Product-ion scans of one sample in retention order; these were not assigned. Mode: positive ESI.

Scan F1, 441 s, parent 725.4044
725.406 / 100.0
367.179 / 88.8
381.196 / 77.5
382.198 / 27.0
368.185 / 19.3
321.171 / 17.2
361.269 / 13.9
665.394 / 13.9
184.055 / 10.2
369.190 / 7.9
104.081 / 6.8
723.436 / 5.5
362.267 / 5.2
722.567 / 5.2
337.169 / 5.1
666.385 / 5.0
537.479 / 4.9
215.163 / 4.7
470.332 / 4.4
233.175 / 4.0
311.240 / 3.7
723.503 / 3.7

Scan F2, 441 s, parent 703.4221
701.439 / 100.0
700.396 / 95.0
179.088 / 41.9
385.228 / 37.5
385.200 / 16.1
643.396 / 14.0
625.388 / 13.8
607.387 / 13.1
341.204 / 12.7
387.235 / 11.7
389.198 / 10.9
399.211 / 10.5
355.180 / 10.1
386.233 / 10.1
641.444 / 9.5
343.193 / 9.3
159.098 / 8.0
381.202 / 7.5
163.091 / 6.9
371.189 / 6.4
209.115 / 6.4
81.039 / 6.3

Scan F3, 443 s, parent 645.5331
520.507 / 100.0
502.494 / 95.6
264.256 / 69.3
522.523 / 47.5
500.478 / 45.6
280.252 / 44.8
518.490 / 37.7
521.512 / 33.0
503.499 / 32.3
262.240 / 28.1
519.492 / 16.9
523.525 / 15.2
501.485 / 14.8
265.258 / 11.8
643.435 / 11.8
327.221 / 9.6
281.255 / 9.3
341.202 / 9.2
263.245 / 8.0
642.559 / 8.0
364.301 / 6.9
325.203 / 6.0

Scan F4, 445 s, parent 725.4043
725.404 / 100.0
367.181 / 22.7
665.383 / 17.5
666.385 / 7.2
381.197 / 5.4
368.183 / 4.1
397.191 / 2.5
667.389 / 1.8
382.202 / 1.5
499.358 / 1.2
321.172 / 1.1
398.192 / 1.1
356.309 / 1.0
361.263 / 0.9
353.200 / 0.9
184.054 / 0.6
668.389 / 0.5
621.388 / 0.5
722.495 / 0.5

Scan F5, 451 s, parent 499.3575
499.356 / 100.0
497.351 / 20.5
485.326 / 4.8
367.311 / 4.5
145.076 / 2.7
497.267 / 2.7
158.942 / 2.3
479.345 / 2.1
289.201 / 2.0
171.093 / 1.8
412.225 / 1.7
313.201 / 1.7
342.154 / 1.7
133.079 / 1.6
184.055 / 1.6
361.925 / 1.6
463.244 / 1.6
233.913 / 1.5
370.235 / 1.5
377.283 / 1.5
440.316 / 1.5
364.302 / 1.4

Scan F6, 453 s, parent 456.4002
456.401 / 100.0
85.000 / 64.2
397.326 / 14.5
144.080 / 9.3
184.056 / 5.4
398.325 / 4.0
95.058 / 3.6
107.059 / 3.5
86.003 / 3.1
109.075 / 2.8
399.330 / 2.4
104.078 / 2.3
377.294 / 2.0
121.075 / 2.0
133.080 / 2.0
367.325 / 2.0
97.035 / 1.9
83.056 / 1.9
173.109 / 1.9
145.080 / 1.8
289.134 / 1.8
165.071 / 1.7

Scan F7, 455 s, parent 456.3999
456.402 / 100.0
84.999 / 77.6
397.324 / 27.7
144.080 / 13.4
95.056 / 8.5
264.255 / 8.5
398.330 / 7.7
86.006 / 7.6
135.095 / 7.5
413.205 / 7.0
147.094 / 6.8
143.067 / 6.1
374.254 / 5.9
111.057 / 5.9
184.057 / 5.9
123.095 / 5.8
185.059 / 5.4
140.046 / 5.1
173.117 / 5.1
129.054 / 4.6
185.113 / 4.6
186.885 / 4.6

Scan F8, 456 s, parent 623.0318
623.032 / 100.0
540.004 / 84.0
477.986 / 30.6
558.016 / 28.6
475.990 / 18.5
393.965 / 15.5
455.982 / 14.2
415.966 / 13.2
413.972 / 11.7
541.008 / 10.4
331.944 / 9.9
621.392 / 7.5
351.950 / 5.7
353.947 / 4.3
289.932 / 4.3
457.981 / 4.2

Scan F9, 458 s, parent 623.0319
623.032 / 100.0
540.004 / 79.8
477.986 / 30.0
558.016 / 26.5
475.990 / 18.0
393.964 / 17.7
455.983 / 14.9
415.967 / 12.7
331.944 / 11.0
413.971 / 9.7
541.007 / 7.7
621.392 / 6.0
351.951 / 5.9
457.978 / 4.9
289.932 / 4.8
269.923 / 4.2

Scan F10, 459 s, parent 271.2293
107.059 / 100.0
119.061 / 97.2
149.110 / 96.1
121.076 / 94.5
159.096 / 92.8
145.079 / 92.7
105.044 / 86.4
147.095 / 84.0
271.229 / 83.1
215.162 / 81.6
95.058 / 71.9
93.042 / 69.2
161.112 / 68.6
133.077 / 62.6
131.062 / 62.0
187.130 / 60.1
201.146 / 59.3
173.112 / 56.3
81.040 / 53.2
109.074 / 48.4
135.094 / 47.6
175.129 / 42.9

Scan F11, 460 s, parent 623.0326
623.032 / 100.0
540.004 / 83.1
477.986 / 34.0
558.014 / 26.0
393.963 / 19.1
475.989 / 17.3
455.982 / 14.0
413.970 / 11.8
415.966 / 10.9
541.007 / 9.1
331.943 / 8.3
621.393 / 6.3
395.965 / 4.6
351.950 / 4.4
457.980 / 4.1
478.986 / 4.0
289.932 / 3.9

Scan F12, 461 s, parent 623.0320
623.031 / 100.0
540.004 / 75.8
477.985 / 27.2
558.017 / 24.7
475.990 / 14.9
393.963 / 14.5
455.984 / 12.3
541.008 / 11.3
413.970 / 11.2
415.967 / 11.0
331.943 / 8.0
621.394 / 6.9
351.951 / 6.0
289.931 / 4.4
457.977 / 4.2
290.916 / 4.0

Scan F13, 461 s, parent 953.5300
953.530 / 100.0
651.298 / 9.3
705.354 / 3.2
652.300 / 2.8
791.480 / 1.6
706.351 / 1.5
951.571 / 1.4
653.310 / 0.8
489.245 / 0.7
485.357 / 0.7
305.204 / 0.6
792.483 / 0.6
184.055 / 0.6
951.636 / 0.6
347.084 / 0.5

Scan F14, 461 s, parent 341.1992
341.199 / 100.0
331.204 / 32.9
313.193 / 29.7
295.184 / 17.5
339.185 / 17.2
135.092 / 10.5
332.211 / 8.1
323.190 / 4.9
175.097 / 4.7
209.063 / 4.7
199.132 / 4.1
324.351 / 4.0
121.075 / 4.0
314.204 / 3.9
107.058 / 3.8
161.110 / 3.8
179.121 / 3.4
187.134 / 3.3

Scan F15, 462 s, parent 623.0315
623.032 / 100.0
540.003 / 77.1
477.985 / 29.1
558.015 / 24.3
475.991 / 15.5
393.964 / 15.0
455.983 / 14.4
415.966 / 10.7
413.971 / 10.2
541.006 / 8.2
331.944 / 7.6
289.932 / 4.6
457.982 / 4.5
351.953 / 4.5

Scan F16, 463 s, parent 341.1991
341.199 / 100.0
331.208 / 15.9
313.195 / 12.9
339.180 / 11.0
105.043 / 10.2
295.182 / 8.0
121.078 / 7.5
314.199 / 6.5
281.129 / 5.7
135.060 / 5.5
139.006 / 4.5
332.213 / 4.5
95.059 / 4.4
187.091 / 4.4
195.085 / 4.2
201.145 / 4.2
69.036 / 4.1
173.111 / 4.1

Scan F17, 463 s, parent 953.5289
953.531 / 100.0
951.576 / 11.5
184.055 / 6.8
651.303 / 6.8
390.028 / 6.4
641.414 / 4.3
705.345 / 4.1
652.293 / 3.6
643.441 / 3.2
355.181 / 3.1
582.560 / 2.7
583.537 / 2.7
501.354 / 2.6
671.385 / 2.4
307.227 / 2.3
464.244 / 2.3
588.582 / 2.2
369.047 / 2.1
635.473 / 2.1
950.591 / 2.1
97.073 / 2.0
321.299 / 2.0

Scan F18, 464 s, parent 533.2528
515.241 / 100.0
533.252 / 83.9
516.245 / 40.5
500.216 / 10.2
517.242 / 8.1
505.253 / 7.2
501.224 / 5.1
506.267 / 4.5
486.201 / 4.1
487.244 / 4.0
339.182 / 3.3
471.245 / 3.2
518.226 / 2.9
473.288 / 2.6
531.370 / 2.2
473.231 / 2.2

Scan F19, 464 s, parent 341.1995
341.199 / 100.0
339.186 / 8.9
145.945 / 7.6
159.093 / 6.1
265.179 / 6.1
109.041 / 5.9
195.093 / 5.8
298.264 / 5.4
149.073 / 5.0
207.047 / 4.8
285.208 / 4.8

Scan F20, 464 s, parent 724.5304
361.266 / 100.0
364.253 / 30.0
362.271 / 22.2
203.161 / 16.7
279.258 / 13.4
184.056 / 12.5
365.257 / 10.2
583.504 / 9.6
79.025 / 8.5
119.061 / 7.8
147.094 / 7.2
266.270 / 6.1
105.043 / 5.7
145.079 / 5.7
584.506 / 5.6
95.057 / 5.2
129.032 / 5.1
333.237 / 4.8
159.093 / 4.4
330.267 / 4.4
133.079 / 4.3
189.148 / 4.2

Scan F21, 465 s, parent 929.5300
929.529 / 100.0
653.315 / 7.9
679.329 / 3.9
566.546 / 2.1
184.054 / 2.1
654.318 / 1.8
680.333 / 1.1
767.474 / 1.1
567.553 / 1.1
655.322 / 0.8
491.262 / 0.6
347.088 / 0.6
768.475 / 0.5

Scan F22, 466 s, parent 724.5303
361.266 / 100.0
362.270 / 31.9
364.254 / 18.3
203.164 / 16.4
279.255 / 16.3
266.272 / 12.0
184.055 / 10.6
171.096 / 10.3
583.503 / 9.0
341.200 / 8.7
119.059 / 8.7
147.094 / 8.0
135.094 / 7.6
559.435 / 7.4
330.269 / 7.0
95.059 / 6.8
129.031 / 6.7
269.214 / 6.0
107.058 / 5.4
132.080 / 5.4
93.041 / 5.3
363.273 / 5.2

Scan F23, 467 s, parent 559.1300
559.129 / 100.0
357.061 / 3.0
557.355 / 2.1
301.048 / 1.8
227.025 / 1.7
225.050 / 1.7
299.053 / 1.7
268.975 / 1.6
187.131 / 1.3
541.418 / 1.3
223.045 / 1.1
300.280 / 1.0
287.000 / 1.0
355.060 / 1.0
358.071 / 0.9
300.050 / 0.9
264.256 / 0.9
277.162 / 0.8
556.355 / 0.8
123.015 / 0.8
175.093 / 0.8
240.080 / 0.8

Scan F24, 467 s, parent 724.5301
361.266 / 100.0
364.251 / 31.2
362.268 / 25.7
279.254 / 16.1
203.163 / 14.3
583.509 / 13.1
266.270 / 11.3
184.055 / 9.2
104.080 / 7.0
330.269 / 6.9
365.258 / 6.8
133.078 / 6.2
269.215 / 6.0
121.077 / 5.7
438.288 / 5.5
95.057 / 5.1
119.059 / 4.9
147.095 / 4.8
537.488 / 4.7
213.149 / 4.7
93.040 / 4.6
185.116 / 4.3

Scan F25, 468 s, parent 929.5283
929.527 / 100.0
566.552 / 28.7
184.055 / 26.7
567.555 / 11.0
104.080 / 9.6
653.320 / 9.4
313.264 / 8.6
925.548 / 8.5
671.559 / 7.7
873.552 / 7.1
679.328 / 6.9
926.718 / 6.6
133.078 / 6.5
667.612 / 6.5
585.445 / 6.3
368.040 / 6.0
926.586 / 5.4
390.025 / 5.3
927.600 / 5.2
927.719 / 5.0
387.286 / 4.9
333.223 / 4.7

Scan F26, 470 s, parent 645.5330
522.522 / 100.0
520.505 / 74.8
502.494 / 68.1
264.255 / 50.7
518.491 / 49.6
500.480 / 42.9
262.239 / 33.3
280.252 / 31.7
521.508 / 28.3
523.526 / 25.3
503.498 / 22.0
501.484 / 20.4
519.491 / 20.3
265.258 / 11.6
504.506 / 9.8
341.201 / 8.9
643.437 / 8.0
263.243 / 7.1
281.253 / 4.9
642.436 / 4.9
327.217 / 4.4
109.075 / 4.2

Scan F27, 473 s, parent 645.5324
522.521 / 100.0
520.506 / 62.0
502.495 / 55.9
264.255 / 52.8
518.490 / 46.4
500.480 / 44.6
523.525 / 33.8
280.251 / 32.3
521.511 / 26.1
262.240 / 23.1
503.502 / 21.2
519.494 / 21.2
501.482 / 17.1
504.505 / 9.3
265.258 / 7.6
341.200 / 7.0
281.255 / 6.0
643.434 / 6.0
628.526 / 5.6
109.076 / 5.5
524.525 / 5.3
263.243 / 5.2

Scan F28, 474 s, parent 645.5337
522.523 / 100.0
520.505 / 58.6
502.494 / 56.9
264.255 / 50.4
500.480 / 42.6
518.490 / 41.8
280.252 / 29.4
262.238 / 28.5
523.526 / 26.7
521.508 / 22.0
503.498 / 18.5
519.493 / 15.4
501.482 / 12.3
265.257 / 8.1
263.244 / 7.5
504.508 / 7.4
643.229 / 6.0
341.203 / 5.6
281.256 / 5.5
643.434 / 5.2
325.203 / 4.2
642.538 / 4.1

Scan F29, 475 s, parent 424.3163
424.315 / 100.0
360.313 / 16.4
173.076 / 9.6
367.181 / 8.0
191.089 / 6.6
262.204 / 6.0
137.060 / 5.3
409.296 / 4.7
184.873 / 4.2
349.275 / 4.0
150.070 / 3.4
133.077 / 3.1
143.066 / 3.1
161.111 / 2.8
234.170 / 2.6
192.120 / 2.5
361.318 / 2.4
192.087 / 2.4
145.075 / 2.3
165.084 / 2.3
346.308 / 2.3
369.294 / 2.3

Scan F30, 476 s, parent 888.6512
888.650 / 100.0
104.080 / 39.9
184.055 / 30.7
482.357 / 30.2
520.506 / 24.0
510.388 / 18.0
701.607 / 17.3
702.614 / 10.8
502.495 / 9.8
350.031 / 8.7
521.509 / 8.0
483.355 / 7.2
511.394 / 6.5
870.640 / 6.4
518.486 / 6.2
886.629 / 6.1
503.502 / 6.0
368.048 / 5.0
871.633 / 4.5
587.543 / 4.3
573.353 / 4.0
500.477 / 3.7

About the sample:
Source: Sarcophyton glaucum
MS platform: maXis
Study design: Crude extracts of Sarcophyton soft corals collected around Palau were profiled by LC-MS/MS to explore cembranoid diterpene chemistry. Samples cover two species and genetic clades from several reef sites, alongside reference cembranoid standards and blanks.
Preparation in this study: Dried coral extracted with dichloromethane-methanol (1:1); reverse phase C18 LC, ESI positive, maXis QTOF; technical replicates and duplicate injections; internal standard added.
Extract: dichloromethane-methanol (1:1)
Method: C18 reverse phase, ESI positive, maXis
Strain: S. glaucum clade F
Setting: Neco Channel
Material: soft coral crude extract
Latitude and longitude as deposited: 7.21 N, 134.38 E
Dataset: Sarcophyton coral samples from Palau
